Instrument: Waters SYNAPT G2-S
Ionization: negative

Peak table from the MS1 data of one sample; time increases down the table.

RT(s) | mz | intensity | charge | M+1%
65 | 329.052 | 2.1e3 | - | -
65 | 307.024 | 1.6e3 | - | -
65 | 227.019 | 1.1e3 | - | -
65 | 181.017 | 8.8e2 | - | -
65 | 287.005 | 3.9e2 | - | -
65 | 391.088 | 3.5e2 | - | -
65 | 241.002 | 2.9e2 | - | -
66 | 297.980 | 4.0e3 | - | -
66 | 271.009 | 2.3e3 | - | -
66 | 217.976 | 2.3e3 | - | -
66 | 173.986 | 1.9e3 | - | -
66 | 396.055 | 1.8e3 | - | -
66 | 257.078 | 1.8e3 | - | -
66 | 424.049 | 1.6e3 | - | -
66 | 253.039 | 1.5e3 | - | -
66 | 145.014 | 1.5e3 | - | -
66 | 193.035 | 1.4e3 | - | -
66 | 230.067 | 1.4e3 | - | -
66 | 236.059 | 1.2e3 | - | -
66 | 493.125 | 1.2e3 | - | -
66 | 296.117 | 1.2e3 | - | -
66 | 155.034 | 1.1e3 | - | -
66 | 234.992 | 1.1e3 | - | -
66 | 271.130 | 8.4e2 | - | -
66 | 112.051 | 7.9e2 | - | -
66 | 327.132 | 6.5e2 | - | -
66 | 232.029 | 6.3e2 | - | -
66 | 191.056 | 6.1e2 | - | -
66 | 273.952 | 5.1e2 | - | -
66 | 369.047 | 5.1e2 | - | -
66 | 291.069 | 3.8e2 | - | -
66 | 356.099 | 3.5e2 | - | -
68 | 581.174 | 4.9e3 | 1 | 26
68 | 246.118 | 2.3e3 | - | -
68 | 295.103 | 2.1e3 | - | -
68 | 128.071 | 1.8e3 | - | -
68 | 217.035 | 1.7e3 | - | -
68 | 257.028 | 1.5e3 | - | -
68 | 190.966 | 1.4e3 | - | -
68 | 203.104 | 1.4e3 | - | -
68 | 199.024 | 1.4e3 | - | -
68 | 188.986 | 1.3e3 | - | -
68 | 183.028 | 9.7e2 | - | -
68 | 310.060 | 6.0e2 | - | -
68 | 549.109 | 5.8e2 | - | -
68 | 280.050 | 5.8e2 | - | -
68 | 173.045 | 5.1e2 | - | -
68 | 325.054 | 4.7e2 | - | -
68 | 282.064 | 4.5e2 | - | -
68 | 203.973 | 4.3e2 | - | -
68 | 127.040 | 4.3e2 | - | -
68 | 294.065 | 4.3e2 | - | -
68 | 339.034 | 3.1e2 | - | -
69 | 368.060 | 1.7e3 | - | -
69 | 272.041 | 1.5e3 | - | -
69 | 226.002 | 1.4e3 | - | -
69 | 300.072 | 1.4e3 | - | -
69 | 355.068 | 1.3e3 | 1 | 16
69 | 160.025 | 1.2e3 | - | -
69 | 315.072 | 1.1e3 | - | -
69 | 286.104 | 1.0e3 | - | -
69 | 232.083 | 8.6e2 | - | -
69 | 608.188 | 7.6e2 | - | -
69 | 280.086 | 7.1e2 | - | -
69 | 262.039 | 6.0e2 | - | -
69 | 305.052 | 6.0e2 | - | -
69 | 513.195 | 5.9e2 | - | -
69 | 515.127 | 5.7e2 | - | -
69 | 206.047 | 5.4e2 | - | -
69 | 181.012 | 5.4e2 | - | -
69 | 271.057 | 4.1e2 | - | -
69 | 340.067 | 3.9e2 | - | -
69 | 203.020 | 3.8e2 | - | -
69 | 120.012 | 3.5e2 | - | -
69 | 465.089 | 3.3e2 | - | -
69 | 377.050 | 3.0e2 | - | -
69 | 297.022 | 3.0e2 | - | -
70 | 179.046 | 4.6e3 | - | -
70 | 357.086 | 2.9e3 | - | -
70 | 302.088 | 2.9e3 | - | -
70 | 130.050 | 2.2e3 | - | -
70 | 204.087 | 1.3e3 | - | -
70 | 546.096 | 9.3e2 | - | -
70 | 121.029 | 6.8e2 | - | -
70 | 246.098 | 3.5e2 | - | -
70 | 476.072 | 3.3e2 | - | -
70 | 262.003 | 3.0e2 | - | -
71 | 206.997 | 4.1e3 | - | -
71 | 200.056 | 2.8e3 | - | -
71 | 346.056 | 2.3e3 | - | -
71 | 222.043 | 1.3e3 | - | -
71 | 281.126 | 1.3e3 | - | -
71 | 337.079 | 1.2e3 | - | -
71 | 179.035 | 1.1e3 | - | -
71 | 497.116 | 9.3e2 | - | -
71 | 304.103 | 6.3e2 | - | -
71 | 407.029 | 6.2e2 | - | -
71 | 234.044 | 5.5e2 | - | -
71 | 216.087 | 4.8e2 | - | -
71 | 365.156 | 4.2e2 | - | -
71 | 205.070 | 4.1e2 | - | -
71 | 323.037 | 4.0e2 | - | -
71 | 333.084 | 3.1e2 | - | -
71 | 439.138 | 2.9e2 | - | -
72 | 267.109 | 3.9e3 | - | -
72 | 218.067 | 2.9e3 | - | -
72 | 301.057 | 1.5e3 | - | -
72 | 335.044 | 1.2e3 | - | -
72 | 227.103 | 1.0e3 | - | -
72 | 402.994 | 9.4e2 | - | -
72 | 156.067 | 8.2e2 | - | -
72 | 418.970 | 7.2e2 | - | -
72 | 279.018 | 5.7e2 | - | -
72 | 478.039 | 5.2e2 | - | -
72 | 343.916 | 4.8e2 | - | -
72 | 248.023 | 3.5e2 | - | -
72 | 204.033 | 3.2e2 | - | -
73 | 319.067 | 3.6e3 | - | -
73 | 381.056 | 3.1e3 | - | -
73 | 403.100 | 1.9e3 | - | -
73 | 397.031 | 1.5e3 | - | -
73 | 170.046 | 1.4e3 | - | -
73 | 254.067 | 5.1e2 | - | -
73 | 126.056 | 4.5e2 | - | -
73 | 486.184 | 3.4e2 | - | -
74 | 289.057 | 3.8e3 | 1 | 15
74 | 308.081 | 2.1e3 | - | -
74 | 172.061 | 1.6e3 | - | -
74 | 252.029 | 1.2e3 | - | -
74 | 532.039 | 1.0e3 | - | -
74 | 254.991 | 8.7e2 | - | -
74 | 146.081 | 7.7e2 | - | -
74 | 206.039 | 4.7e2 | - | -
74 | 250.002 | 4.5e2 | - | -
75 | 565.082 | 3.6e3 | - | -
75 | 167.035 | 2.3e3 | - | -
75 | 277.002 | 2.2e3 | - | -
75 | 162.023 | 2.1e3 | - | -
75 | 281.028 | 1.5e3 | - | -
75 | 165.021 | 1.4e3 | - | -
75 | 369.009 | 1.2e3 | - | -
75 | 325.017 | 4.7e2 | - | -
75 | 384.982 | 4.3e2 | - | -
76 | 143.034 | 4.1e3 | - | -
76 | 188.986 | 3.8e3 | - | -
76 | 120.045 | 1.4e3 | - | -
76 | 184.062 | 1.2e3 | - | -
76 | 148.973 | 1.2e3 | - | -
76 | 217.989 | 8.5e2 | - | -
76 | 471.927 | 7.8e2 | - | -
76 | 343.068 | 6.8e2 | - | -
77 | 520.072 | 2.9e3 | - | -
77 | 536.046 | 2.1e3 | - | -
77 | 476.082 | 1.9e3 | 1 | 28
77 | 148.040 | 1.9e3 | - | -
77 | 519.101 | 1.9e3 | - | -
77 | 231.992 | 1.7e3 | - | -
77 | 336.910 | 1.4e3 | - | -
77 | 308.099 | 1.3e3 | - | -
77 | 243.099 | 1.2e3 | - | -
77 | 614.244 | 9.1e2 | - | -
77 | 139.040 | 8.4e2 | - | -
77 | 306.063 | 8.3e2 | - | -
77 | 133.051 | 6.1e2 | - | -
77 | 435.078 | 3.8e2 | - | -
77 | 154.051 | 3.0e2 | - | -
79 | 298.070 | 3.2e3 | - | -
79 | 202.072 | 2.2e3 | - | -
79 | 320.936 | 1.9e3 | - | -
79 | 504.100 | 1.2e3 | - | -
79 | 134.047 | 9.0e2 | - | -
79 | 246.003 | 6.6e2 | - | -
80 | 383.119 | 3.9e3 | - | -
80 | 337.079 | 3.3e3 | - | -
80 | 250.040 | 2.5e3 | - | -
80 | 232.028 | 2.1e3 | - | -
80 | 179.034 | 1.4e3 | - | -
80 | 147.066 | 1.3e3 | - | -
80 | 129.055 | 5.1e2 | - | -
81 | 212.023 | 1.3e3 | - | -
81 | 556.018 | 1.2e3 | - | -
81 | 142.087 | 1.2e3 | - | -
81 | 248.971 | 6.9e2 | - | -
81 | 266.034 | 4.5e2 | - | -
81 | 169.014 | 4.3e2 | - | -
81 | 422.073 | 4.2e2 | - | -
81 | 269.077 | 3.6e2 | - | -
82 | 108.045 | 4.1e3 | - | -
82 | 470.094 | 3.7e3 | 1 | 21
82 | 141.019 | 3.3e3 | - | -
82 | 512.069 | 2.6e3 | 1 | 27
82 | 651.099 | 1.0e3 | - | -
82 | 394.077 | 9.6e2 | - | -
82 | 391.082 | 9.6e2 | - | -
82 | 283.069 | 8.0e2 | - | -
82 | 123.008 | 3.3e2 | - | -
83 | 186.077 | 3.2e3 | 1 | 10
83 | 324.931 | 6.9e2 | - | -
83 | 280.086 | 6.8e2 | - | -
83 | 402.071 | 6.0e2 | - | -
